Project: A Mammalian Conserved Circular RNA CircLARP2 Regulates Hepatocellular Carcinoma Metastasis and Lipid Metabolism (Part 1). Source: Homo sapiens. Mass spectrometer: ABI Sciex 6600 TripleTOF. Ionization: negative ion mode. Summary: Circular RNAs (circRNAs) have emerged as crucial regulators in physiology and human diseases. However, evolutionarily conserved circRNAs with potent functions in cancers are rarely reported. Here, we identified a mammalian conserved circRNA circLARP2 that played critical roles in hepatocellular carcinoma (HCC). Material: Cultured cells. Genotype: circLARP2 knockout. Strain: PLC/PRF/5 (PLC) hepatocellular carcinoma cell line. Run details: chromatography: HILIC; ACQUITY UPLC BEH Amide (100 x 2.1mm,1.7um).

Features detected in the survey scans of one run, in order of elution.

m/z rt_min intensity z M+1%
638.575 13.10 1.4e7 1 44
848.619 13.10 2.2e6 1 53
592.570 13.10 2.1e6 1 42
845.648 13.10 1.9e6 1 83
992.729 13.10 1.7e6 1 56
871.661 13.10 1.5e6 1 59
859.694 13.14 2.3e7 1 54
1383.878 13.15 8.1e6 1 83
799.673 13.15 2.5e6 1 51
927.682 13.15 2.0e6 1 52
828.661 13.17 4.3e7 1 53
690.607 13.17 3.7e7 1 47
782.655 13.17 9.2e6 1 50
644.601 13.17 5.2e6 1 46
680.578 13.17 2.2e6 - -
822.605 13.17 2.1e6 1 47
707.597 13.17 2.1e6 1 49
1451.865 13.17 1.5e6 1 74
896.647 13.19 3.2e6 1 49
818.632 13.19 2.1e6 1 55
1337.873 13.19 1.8e6 1 79
758.595 13.19 1.3e6 1 51
833.679 13.21 8.7e6 1 51
681.582 13.21 1.6e6 1 55
664.591 13.22 1.5e7 1 45
618.585 13.22 2.2e6 1 44
901.670 13.22 1.3e6 1 51
920.679 13.22 1.2e6 1 65
654.563 13.24 1.3e6 - -
871.696 13.26 7.9e6 1 61
1004.730 13.26 6.6e6 1 66
798.605 13.26 3.7e6 1 52
958.724 13.26 2.1e6 1 55
844.648 13.31 4.2e6 - -
768.594 13.31 2.0e6 1 48
870.663 13.31 1.7e6 - -
845.679 13.34 4.3e7 1 53
913.668 13.34 5.8e6 1 55
785.658 13.34 4.8e6 1 52
981.655 13.34 1.5e6 1 56
830.610 13.36 1.3e6 1 57
1221.825 13.38 1.2e7 1 70
1175.820 13.38 5.3e6 1 69
1289.812 13.38 2.1e6 1 74
1206.815 13.40 1.5e6 1 69
666.607 13.43 2.9e6 1 52
820.647 13.43 1.6e6 1 54
856.691 13.47 4.2e6 1 59
640.591 13.47 3.6e6 1 49
1180.798 13.49 3.1e7 1 69
1248.786 13.49 6.2e6 1 69
1134.793 13.49 4.4e6 1 67
1170.770 13.49 1.7e6 1 71
1316.774 13.49 1.6e6 1 69
637.591 13.49 1.3e6 1 38
846.662 13.53 4.7e6 1 57
710.633 13.53 3.9e6 1 48
830.676 13.53 3.2e6 1 59
664.628 13.53 1.3e6 1 49
896.679 13.54 1.4e6 1 55
695.597 13.56 1.2e6 1 42
678.607 13.58 1.5e7 1 47
668.579 13.58 2.7e6 1 53
632.601 13.58 2.4e6 1 43
868.692 13.61 2.1e6 1 59
756.594 13.63 9.5e6 1 48
824.582 13.63 1.8e6 1 55
642.563 13.63 1.2e6 1 43
652.591 13.65 6.8e6 1 46
872.678 13.67 1.2e6 - -
842.676 13.68 2.0e7 1 54
874.703 13.68 4.4e6 1 56
796.671 13.68 4.1e6 1 54
1044.761 13.68 3.3e6 1 67
910.664 13.68 2.3e6 1 56
832.649 13.68 1.9e6 1 56
806.612 13.68 1.2e6 1 46
828.697 13.70 1.2e6 1 60
847.697 13.72 1.4e6 1 49
1086.732 13.74 9.4e6 1 63
1008.717 13.74 2.1e6 1 70
1154.720 13.74 1.4e6 1 74
1018.745 13.75 6.7e7 1 64
972.739 13.75 2.2e7 1 59
885.710 13.75 1.1e7 1 58
914.689 13.75 9.3e6 1 58
678.607 13.75 5.2e6 - -
782.610 13.79 4.4e6 1 55
940.706 13.79 1.2e6 1 54
888.674 13.82 3.7e6 1 57
859.694 13.84 2.4e8 1 54
799.673 13.84 2.6e7 1 51
1674.390 13.84 9.0e6 1 111
989.653 13.87 1.4e6 1 55
849.666 13.89 1.5e6 1 50
1742.378 13.89 1.4e6 1 99
927.682 13.91 1.2e7 1 57
680.623 13.95 1.5e6 1 43
995.670 13.96 2.7e6 1 55
682.594 14.07 8.6e6 1 49
760.610 14.07 3.2e6 1 49
826.637 14.07 2.1e6 1 57
676.628 14.07 1.8e6 1 55
692.623 14.08 1.4e8 1 48
646.617 14.08 2.0e7 1 47
709.613 14.08 3.8e6 1 48
1340.246 14.08 1.9e6 1 93
882.708 14.10 4.1e6 1 61
1020.761 14.10 2.5e6 1 62
800.621 14.12 2.2e6 1 48
650.611 14.14 1.2e6 1 36
666.607 14.15 6.6e7 1 46
656.578 14.15 3.5e6 1 41
850.636 14.15 2.2e6 1 59
620.601 14.17 9.6e6 1 43
992.667 14.17 1.7e6 - -
856.692 14.19 1.2e8 1 55
810.686 14.19 2.4e7 1 51
924.679 14.19 9.4e6 1 52
846.663 14.19 5.1e6 1 52
1668.385 14.19 2.3e6 1 105
734.594 14.19 1.4e6 1 55
873.676 14.20 1.7e6 1 51
718.638 14.20 1.7e6 1 53
861.710 14.25 9.2e6 1 53
1032.761 14.25 1.7e6 1 76
647.620 14.27 2.8e6 - -
929.699 14.27 1.7e6 1 56
682.594 14.29 5.9e6 - -
760.611 14.29 1.9e6 1 50
872.679 14.32 1.3e6 - -
873.713 14.36 5.9e6 1 59
941.700 14.36 1.6e6 1 54
1208.831 14.43 1.3e6 1 67
694.639 14.45 9.8e6 1 49
684.611 14.45 2.3e6 1 56
648.633 14.45 1.3e6 1 42
870.708 14.48 2.4e6 1 56
668.623 14.52 6.5e6 1 47
858.709 14.52 3.7e6 1 64
874.693 14.52 1.9e6 1 66
658.594 14.52 1.7e6 1 43
848.679 14.52 1.4e6 1 54
706.639 14.57 5.0e6 1 51
696.610 14.57 1.6e6 - -
712.650 14.59 1.8e6 1 48
784.626 14.65 1.6e6 1 52
680.623 14.66 3.3e7 1 48
670.594 14.66 6.5e6 1 48
634.617 14.66 4.9e6 1 43
870.708 14.66 3.8e6 1 57
697.613 14.66 2.6e6 1 46
748.610 14.66 1.6e6 1 47
1046.777 14.70 3.7e6 1 67
1000.771 14.70 1.2e6 1 54
942.721 14.72 3.1e6 1 60
890.690 14.74 1.4e6 1 51
242.944 14.79 1.5e6 1 5
916.706 14.81 6.8e6 1 56
984.693 14.81 1.4e6 1 59
887.727 14.84 6.1e6 1 57
955.714 14.84 1.4e6 1 65
682.639 15.01 1.5e6 1 46
248.961 15.01 1.5e6 1 5
316.949 15.01 1.3e6 - -
652.628 15.03 1.2e6 1 45
720.655 15.04 7.4e6 1 51
710.626 15.04 2.2e6 - -
828.652 15.06 2.6e6 1 55
678.644 15.09 2.5e6 1 51
884.723 15.11 6.4e6 1 61
762.626 15.11 4.0e6 1 55
838.718 15.11 1.2e6 1 63
694.638 15.13 1.8e8 1 49
648.632 15.13 2.5e7 1 48
1344.277 15.13 3.3e6 1 94
684.610 15.15 1.3e7 1 44
711.628 15.15 5.6e6 1 47
738.665 15.15 1.3e6 1 44
708.655 15.41 4.6e6 1 49
1343.909 15.43 2.2e6 1 80
696.654 15.45 6.8e6 1 46
686.626 15.45 2.3e6 1 46
1369.924 15.52 3.2e6 1 82
708.654 15.56 5.8e6 1 49
698.626 15.56 2.4e6 1 48
1395.939 15.63 2.5e6 1 87
985.800 15.65 1.3e6 1 65
944.737 15.66 1.8e6 1 61
1011.816 15.68 1.9e6 1 64
680.659 15.86 3.6e6 1 48
722.670 15.93 5.7e6 1 50
1345.923 15.93 2.7e6 1 83
712.641 15.93 2.5e6 1 44
1422.954 15.93 1.2e6 - -
1393.920 15.95 3.8e6 1 80
1371.938 15.97 1.7e7 1 85
1448.970 16.01 1.3e6 - -
1397.953 16.04 2.1e7 1 88
1419.935 16.04 4.1e6 1 87
1423.969 16.11 1.1e7 1 89
1445.951 16.11 2.6e6 1 93
1385.954 16.18 5.3e6 1 85
1449.985 16.18 3.6e6 1 87
1407.936 16.20 1.4e6 1 87
1411.969 16.26 4.5e6 1 86
1013.831 16.26 2.8e6 1 66
1433.952 16.26 1.3e6 1 84
1437.988 16.33 1.6e6 1 88
1373.953 16.37 7.3e6 1 85
1421.951 16.37 4.9e6 1 87
1399.969 16.38 3.9e7 1 86
1425.984 16.44 3.4e7 1 87
1447.967 16.46 4.1e6 1 86
1452.000 16.51 1.1e7 1 92
1473.982 16.53 2.1e6 1 91
1387.969 16.56 2.0e6 1 84
1413.985 16.58 9.0e6 1 86
1478.017 16.58 1.4e6 1 88
1435.967 16.60 2.0e6 1 88
1440.001 16.62 4.7e6 1 89
231.932 16.69 1.8e6 - -
1375.969 16.71 2.7e6 1 85
1423.967 16.71 1.8e6 1 85
1401.984 16.72 1.3e7 1 87
1449.982 16.72 4.6e6 1 87
1428.000 16.74 3.3e7 1 88
1454.015 16.80 1.5e7 1 93
1475.998 16.80 2.3e6 1 90
1480.032 16.87 1.4e6 1 90
1416.001 16.89 2.3e6 1 87
1442.016 16.90 4.3e6 1 89
1425.983 17.01 1.8e6 1 82
1430.016 17.03 8.1e6 1 86
1404.000 17.03 7.4e6 1 82
1451.998 17.03 1.7e6 1 84
1456.031 17.05 1.0e7 1 86
1478.014 17.05 1.9e6 1 91
1121.925 17.07 1.3e6 1 74
1095.909 17.10 2.7e6 1 74
1069.893 17.10 1.2e6 1 68
1123.941 17.39 2.3e6 1 73
1097.925 17.41 2.4e6 1 74
235.927 17.53 1.9e6 - -
903.770 17.59 2.2e6 1 63
929.785 17.59 1.8e6 1 65
206.973 17.59 1.5e6 1 5
931.801 17.86 1.3e6 1 66
231.932 19.10 2.0e6 - -
306.921 21.15 1.4e6 1 6
248.961 21.22 4.7e6 1 5
316.949 21.24 6.0e6 1 6
384.937 21.24 4.5e6 1 8
452.925 21.26 4.0e6 1 9
520.913 21.26 3.4e6 1 10
588.900 21.26 3.1e6 - -
656.888 21.26 2.1e6 1 11
792.864 21.26 1.2e6 1 15
724.876 21.28 1.6e6 1 11
